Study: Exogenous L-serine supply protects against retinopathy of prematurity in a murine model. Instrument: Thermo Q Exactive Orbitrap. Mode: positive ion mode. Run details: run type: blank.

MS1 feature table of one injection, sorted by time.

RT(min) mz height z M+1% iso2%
2.98 240.195 1.7e4 - - -
2.98 175.111 1.7e4 - - -
2.98 253.143 1.6e4 - - -
3.00 235.096 5.1e4 - - -
3.00 122.009 5.0e4 - - -
3.00 175.148 4.9e4 - - -
3.00 265.179 4.9e4 - - -
3.00 235.169 4.2e4 - - -
3.00 317.210 4.1e4 - - -
3.00 544.902 4.1e4 - - -
3.00 123.117 4.0e4 - - -
3.00 163.111 3.9e4 - - -
3.00 302.822 3.9e4 - - -
3.00 137.096 3.4e4 - - -
3.00 125.096 3.3e4 - - -
3.00 105.070 3.3e4 - - -
3.00 155.143 3.2e4 - - -
3.00 269.174 3.2e4 - - -
3.00 139.112 3.1e4 - - -
3.00 406.873 3.0e4 - - -
3.00 137.059 3.0e4 - - -
3.00 184.169 2.7e4 - - -
3.00 267.195 2.7e4 - - -
3.00 221.153 2.5e4 - - -
3.00 187.126 2.5e4 - - -
3.00 197.117 2.4e4 - - -
3.00 304.818 2.4e4 - - -
3.00 239.163 2.3e4 - - -
3.00 237.111 2.2e4 - - -
3.00 137.132 2.2e4 - - -
3.00 93.070 2.0e4 - - -
3.00 177.090 1.8e4 - - -
3.00 111.044 1.8e4 - - -
3.00 131.085 1.6e4 - - -
3.00 275.163 1.5e4 - - -
3.02 209.117 3.1e4 - - -
3.02 173.164 2.8e4 - - -
3.02 151.111 2.8e4 - - -
3.02 269.210 2.7e4 - - -
3.02 161.020 2.3e4 - - -
